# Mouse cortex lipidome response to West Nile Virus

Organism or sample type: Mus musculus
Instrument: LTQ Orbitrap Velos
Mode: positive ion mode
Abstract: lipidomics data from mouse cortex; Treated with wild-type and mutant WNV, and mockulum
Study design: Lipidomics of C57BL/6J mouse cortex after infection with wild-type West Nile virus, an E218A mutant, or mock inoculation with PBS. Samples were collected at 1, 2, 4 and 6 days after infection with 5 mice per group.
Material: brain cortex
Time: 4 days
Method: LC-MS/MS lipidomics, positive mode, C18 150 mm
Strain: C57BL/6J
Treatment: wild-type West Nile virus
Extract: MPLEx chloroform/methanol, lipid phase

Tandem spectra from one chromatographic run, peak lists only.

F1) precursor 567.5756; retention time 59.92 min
281.3297:49|282.2653:100|283.2536:62|284.3074:10|299.3330:16|300.2935:32|301.3672:16|309.3678:42|310.2875:99|311.2878:70|312.3368:8|328.3139:31|329.3177:17|549.5560:29

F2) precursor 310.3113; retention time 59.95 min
309.3268:65|310.2364:1|310.3098:100|310.3852:1

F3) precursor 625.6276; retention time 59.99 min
169.1077:5|187.1600:5|263.2402:10|339.3017:72|341.4142:11|369.2591:14|542.5872:7|547.5823:5|566.5627:14|567.6561:100|568.5120:5|569.4206:7|607.6116:40|608.5573:15

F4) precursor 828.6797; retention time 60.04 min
184.0392:13|544.3591:5|630.6498:5|683.4442:3|685.7279:12|686.6429:10|687.5959:56|705.6909:9|741.5116:3|769.4449:21|785.5214:99|810.6202:100|811.6190:8|828.6902:32

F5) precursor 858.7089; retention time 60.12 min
620.5160:11|638.8066:3|651.5404:3|673.6198:7|760.6740:2|771.5278:8|782.6592:100|783.4606:1|800.5043:14|840.6893:2

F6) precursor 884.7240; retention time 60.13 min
116.0117:5|194.0063:4|252.2671:14|264.2680:100|266.2794:4|282.2785:6|336.3333:4|395.9529:4|409.1050:5|451.8287:5|539.9743:4|616.6015:11|628.6014:41|646.6099:12

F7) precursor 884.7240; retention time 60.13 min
367.0996:3|461.3633:3|528.4026:4|553.3809:3|646.5679:21|784.5264:4|808.6243:100|809.6936:3|824.9471:3|826.6345:27|848.7543:10|849.8928:6|854.4874:3|867.8096:6

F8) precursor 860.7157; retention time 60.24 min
522.2777:53|639.5450:23|675.3788:96|693.7515:20|772.9495:34|773.5537:100|776.8046:31|783.7480:26|784.7646:60|801.5033:22|802.6118:75|822.7540:43|842.8922:75|851.8046:38

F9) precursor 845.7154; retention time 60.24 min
124.9998:2|184.0730:100|185.0767:28|186.0774:18|187.0810:2

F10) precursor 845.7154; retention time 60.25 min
184.0608:74|466.5646:27|467.3628:100|506.3298:90|507.2679:57|593.3002:29|625.7651:27|639.3474:23|653.7098:25|683.7444:57|726.6418:23|808.5272:24|826.7412:26|827.5808:43

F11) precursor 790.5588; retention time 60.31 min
184.0174:100|185.0818:5|295.3207:3|509.3689:5|524.3386:4|552.4971:3|605.6398:26|610.6521:5|628.7041:9|649.5059:9|671.3022:3|692.5171:2|747.5361:8|772.9738:2

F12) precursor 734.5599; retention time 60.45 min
183.9955:100|184.9425:9|357.0712:12|394.3748:1|497.4275:2|507.5561:3|591.5858:2|592.6702:5|593.6516:23|611.5899:1|637.5946:4|677.4304:3|717.1545:4|718.6420:5

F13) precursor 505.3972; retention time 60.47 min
129.1062:6|237.0145:7|247.1576:5|252.9543:9|279.2921:5|329.2536:14|367.3565:14|403.4608:13|421.3586:21|446.2189:9|449.2668:5|469.5142:7|487.5483:100|488.4540:27

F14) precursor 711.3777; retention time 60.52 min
264.2978:5|337.3065:100|339.9614:25|530.8135:1|531.7164:1|591.6505:2|609.4592:1|613.7390:2|641.5649:1|665.6573:3|666.5116:11|676.4590:1|693.4961:22|694.3284:58

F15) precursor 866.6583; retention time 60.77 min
183.9980:79|397.9886:2|580.3793:4|668.7748:2|670.7045:2|683.5771:2|779.4849:5|782.4010:2|806.6732:10|807.6211:13|833.6849:100|834.6951:6|847.5929:6|848.8433:4

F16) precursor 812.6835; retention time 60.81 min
111.1167:3|120.9658:21|146.9813:7|184.0728:55|185.0756:7|207.9975:100|213.0362:3|222.0568:3|262.2569:4|263.2554:5|532.6414:3|575.2824:4|605.5491:29|627.5286:9

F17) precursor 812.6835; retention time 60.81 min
184.0989:4|207.9324:13|605.6559:13|627.6392:28|630.7111:2|631.7906:3|632.7728:11|645.6319:3|650.3999:6|714.4537:18|725.6003:11|753.6265:14|769.5399:3|794.7034:100

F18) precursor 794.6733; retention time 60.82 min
252.2683:13|253.2717:11|254.2755:3|264.2685:100|265.2718:98|266.2748:26|282.2789:11|283.2824:10|284.2859:3|602.6149:2|614.6155:5|616.6299:6|632.6250:5|794.6772:3

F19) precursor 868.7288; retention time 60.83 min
184.0159:18|451.4513:1|502.3521:2|630.6040:11|648.6603:10|661.6777:2|688.7069:2|792.6979:100|809.7418:3|810.7062:49|832.7313:15|833.7267:8|834.6766:17|849.9740:2

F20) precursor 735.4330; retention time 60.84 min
184.0575:100|185.0352:10|242.0671:3|311.2510:3|379.2781:5|380.4588:6|465.3209:6|615.7313:4|637.7539:9|640.7626:3|690.7188:3|699.5432:6|717.6993:9|719.3713:4

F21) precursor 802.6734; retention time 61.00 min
358.1742:4|385.1921:4|397.2216:7|551.3617:4|633.8519:7|640.6763:100|661.6774:14|662.2958:6|678.5284:5|743.5631:6|746.2827:4|759.6791:4|760.8800:5|784.8008:10

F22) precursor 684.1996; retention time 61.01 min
149.0446:59|167.0551:13|221.0839:49|225.0425:48|239.0944:21|281.0506:19|285.0091:47|299.0611:22|324.9860:11|341.0171:72|355.0694:29|359.0278:100|400.9840:16|418.9945:8

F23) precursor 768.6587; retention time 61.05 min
264.2446:32|265.2202:37|266.2369:12|445.4467:1|576.6462:3|586.6298:16|587.6430:32|588.6177:100|589.6414:5|590.6375:12|604.6884:5|605.6134:12|606.6553:38|768.6481:18

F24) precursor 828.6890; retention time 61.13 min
98.9845:1|104.1075:1|104.9919:2|116.9927:1|124.9994:6|146.9811:1|184.0730:100|185.0765:13|344.3677:1|483.7757:1|510.4930:1|622.5772:1|725.1240:1|749.0635:1

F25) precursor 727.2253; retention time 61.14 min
163.1830:20|164.0978:20|294.3273:100|309.2817:77|364.2963:41|389.4498:61|441.8942:30|451.3737:26|559.3780:38|564.7502:42|669.7623:35|683.0337:20|708.8040:54|709.7821:75

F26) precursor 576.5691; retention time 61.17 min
239.2023:1|264.2407:2|265.1977:2|275.2944:1|280.2531:3|284.2491:4|292.2634:94|293.3555:1|310.2642:9|546.5613:15|558.5677:100|559.6152:1

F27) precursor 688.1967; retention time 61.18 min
149.0446:46|221.0838:38|223.0801:32|227.0388:32|343.0149:75|345.0128:30|357.0668:57|359.0319:31|360.0284:37|361.0250:100|362.0255:35|363.0235:37|431.0859:30|433.0833:28

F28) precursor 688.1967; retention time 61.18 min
265.2730:18|343.0482:40|349.3810:24|355.0223:22|357.2014:22|359.2892:52|372.3104:16|395.2007:26|430.0027:34|431.0998:37|432.1040:65|433.1777:100|627.8194:31|669.7123:88

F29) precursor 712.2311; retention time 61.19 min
405.3150:10|423.2813:11|426.4300:15|429.3405:13|439.3756:12|454.4307:14|551.3289:11|552.7297:14|653.5334:29|668.4972:12|670.3456:12|694.5630:12|695.6187:100|696.5927:35

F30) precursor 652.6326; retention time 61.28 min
159.1315:9|169.1060:10|183.1705:12|185.1052:10|197.0871:17|199.1672:12|211.1548:12|225.1863:9|239.1100:10|267.2710:11|341.3063:100|342.3208:99|368.2526:12|634.7425:34
